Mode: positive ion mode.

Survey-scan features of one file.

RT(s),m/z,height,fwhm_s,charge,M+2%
42,613.891,5.0e1,4,-,-
42,100.028,4.1e1,5,-,-
42,110.266,3.9e1,3,-,-
42,297.946,3.5e1,4,-,-
42,215.922,3.1e1,4,-,-
42,256.946,3.1e1,3,-,-
42,702.790,2.2e1,2,-,-
42,698.875,1.9e1,3,-,-
42,232.932,1.7e1,3,-,-
42,483.858,1.6e1,4,-,-
42,356.934,1.5e1,4,-,-
42,102.023,1.3e1,4,-,-
42,113.017,1.3e1,4,-,-
42,218.995,1.0e1,4,-,-
43,112.970,5.0e1,5,-,-
43,452.904,4.8e1,2,-,-
43,300.908,4.8e1,2,-,-
43,610.898,4.7e1,3,-,-
43,129.027,3.9e1,4,-,-
43,754.863,3.7e1,3,-,-
43,105.006,3.4e1,5,-,-
43,614.896,3.3e1,3,-,-
43,869.837,3.2e1,3,-,-
43,152.039,3.0e1,3,-,-
43,756.849,2.9e1,3,-,-
43,242.005,2.8e1,4,-,-
43,445.831,2.2e1,3,-,-
43,308.899,1.2e1,3,-,-
43,263.940,4.9e1,3,-,-
43,298.949,3.6e1,4,-,-
43,116.990,3.2e1,4,-,-
43,156.020,2.3e1,4,-,-
43,713.798,1.4e1,2,-,-
43,302.907,1.1e1,3,-,-
44,450.905,4.8e1,4,-,-
44,149.958,2.6e1,4,-,-
44,224.913,2.8e1,2,-,-
47,594.749,5.3e1,3,-,-
48,1318.395,4.0e1,3,-,-
51,186.024,5.3e1,4,-,-
51,131.057,3.9e1,3,-,-
51,223.979,2.4e1,3,-,-
51,202.956,1.2e1,3,-,-
51,120.069,3.7e1,4,-,-
51,418.925,3.4e1,4,-,-
51,298.995,3.3e1,3,-,-
51,358.924,1.0e1,3,-,-
52,440.926,1.0e1,3,-,-
52,215.024,4.5e1,3,-,-
52,471.857,1.2e1,4,-,-
53,203.058,2.5e1,3,-,-
54,249.045,4.3e1,3,-,-
54,277.038,2.5e1,4,-,-
56,134.048,5.1e1,7,-,-
56,223.063,2.7e1,4,-,-
56,255.112,2.3e1,4,-,-
56,106.055,1.8e1,5,-,-
57,1080.288,4.5e1,4,-,-
57,136.070,3.7e1,3,-,-
57,115.043,3.7e1,4,-,-
57,1225.882,3.1e1,2,-,-
57,1113.363,3.0e1,2,-,-
57,850.277,2.8e1,3,-,-
57,1190.463,2.5e1,4,-,-
57,164.074,1.7e1,3,-,-
57,143.038,1.6e1,4,-,-
57,106.051,1.4e1,4,-,-
57,542.141,4.3e1,4,-,-
57,541.640,3.6e1,3,-,-
57,448.172,3.4e1,4,-,-
57,338.104,2.3e1,3,-,-
58,837.141,5.4e1,7,1,-
58,775.138,4.5e1,5,-,-
58,414.055,4.2e1,4,-,-
58,525.676,3.4e1,4,-,-
58,1139.247,3.0e1,4,-,-
58,146.096,2.9e1,2,-,-
58,674.191,2.1e1,3,-,-
58,265.025,4.2e1,4,-,-
59,874.080,2.2e1,3,1,-
59,781.167,1.4e1,2,-,-
59,116.039,1.3e1,4,-,-
59,518.021,1.1e1,4,-,-
59,397.048,3.5e1,6,-,-
59,337.089,3.4e1,4,-,-
59,306.010,2.6e1,6,-,-
59,499.121,2.5e1,6,-,-
60,230.994,2.0e1,6,-,-
60,486.057,1.8e1,6,-,-
60,463.067,2.1e1,4,-,-
60,113.966,1.8e1,5,-,-
60,603.092,1.7e1,3,-,-
61,175.123,3.4e1,5,-,-
61,324.025,2.1e1,6,-,-
61,398.049,1.1e1,3,-,-
61,348.076,1.0e1,3,-,-
62,152.066,9.1e0,4,-,-
62,495.023,3.8e1,6,-,-
62,128.953,1.0e1,5,-,-
63,102.059,1.3e1,6,-,-
64,157.017,2.8e1,18,-,-
64,265.019,2.6e1,7,-,-
64,205.956,2.4e1,7,-,-
64,384.094,1.1e1,3,-,-
65,231.001,2.1e1,4,-,-
65,338.103,1.1e1,3,-,-
65,101.030,1.0e1,5,-,-
65,277.039,4.5e1,5,-,-
65,175.126,2.2e1,4,-,-
65,334.971,1.5e1,3,-,-
65,116.074,1.1e1,5,-,-
65,177.962,9.1e0,6,-,-
66,333.970,1.6e1,5,-,-
66,544.143,1.0e1,6,-,-
66,322.975,3.4e1,8,-,-
66,205.954,2.3e1,4,-,-
67,143.037,1.8e1,7,-,-
67,368.016,1.2e1,4,-,-
67,278.984,1.1e1,3,-,-
67,113.966,2.0e1,4,-,-
67,189.044,1.5e1,4,-,-
68,127.042,1.9e1,5,-,-
68,231.971,1.8e1,4,-,-
69,134.052,1.1e1,5,-,-
70,277.119,3.2e1,4,-,-
70,433.021,1.2e1,4,-,-
70,261.047,1.2e1,6,-,-
70,325.051,1.6e1,4,-,-
71,158.968,2.4e1,3,-,-
71,365.107,1.9e1,7,-,-
71,141.018,1.7e1,5,-,-
72,514.131,3.8e1,3,1,-
72,177.049,1.9e1,4,-,-
72,114.975,1.0e1,9,-,-
72,101.024,9.1e0,7,-,-
73,382.091,2.0e1,3,-,-
74,130.972,2.3e1,19,-,-
74,259.968,1.8e1,5,-,-
74,114.975,1.0e1,9,-,-
74,277.109,4.0e1,5,-,-
74,113.968,2.6e1,9,-,-
75,143.040,9.8e0,4,-,-
75,143.964,1.2e1,5,-,-
76,128.958,2.4e1,7,-,-
76,217.955,1.2e1,4,-,-
78,101.024,1.8e1,4,-,-
78,241.980,9.1e0,5,-,-
78,115.044,3.0e1,5,-,-
78,261.061,2.4e1,5,-,-
78,147.083,2.1e1,11,-,-
78,189.049,1.6e1,7,-,-
78,259.971,1.5e1,4,-,-
78,102.057,1.4e1,3,-,-
79,141.964,4.8e1,15,-,-
79,189.046,2.2e1,9,-,-
79,364.078,1.0e1,4,-,-
79,338.101,1.8e1,5,-,-
80,124.042,4.7e1,3,-,-
80,263.026,3.2e1,3,-,-
80,158.966,2.9e1,11,-,-
80,175.118,1.8e1,2,-,-
80,127.042,1.6e1,7,-,-
81,451.056,1.7e1,3,-,-
81,243.992,1.3e1,4,-,-
81,125.024,3.0e1,4,-,-
82,228.057,1.6e1,2,-,-
83,157.020,2.2e1,3,-,-
83,463.984,1.8e1,6,-,-
83,114.974,1.2e1,4,-,-
83,158.963,3.5e1,5,-,-
83,104.108,1.8e1,9,-,-
85,104.057,3.6e1,4,-,-
85,143.963,1.2e1,7,-,-
86,113.968,2.8e1,7,-,-
86,128.954,2.6e1,16,-,-
86,152.062,1.1e1,6,-,-
86,348.065,1.0e1,4,-,-
88,123.009,2.8e1,4,-,-
88,320.151,2.7e1,4,-,-
88,322.595,2.1e1,3,-,-
88,463.996,4.4e1,6,-,-
88,244.996,2.7e1,4,-,-
88,664.128,2.0e1,2,-,-
89,247.132,4.0e1,3,-,-
89,187.030,3.3e1,2,-,-
89,338.592,2.8e1,3,-,-
89,215.022,3.2e1,4,-,-
89,451.989,2.3e1,3,-,-
90,157.021,5.4e1,5,-,-
90,189.126,4.4e1,3,-,-
90,482.012,3.6e1,3,-,-
90,230.994,2.8e1,5,-,-
90,391.992,2.6e1,4,-,-
90,187.113,2.4e1,6,-,-
90,291.965,1.8e1,5,-,-
90,147.032,4.4e1,3,-,-
90,263.961,2.2e1,2,-,-
90,435.987,1.4e1,4,-,-
91,201.963,3.5e1,4,-,-
91,275.023,3.2e1,4,-,-
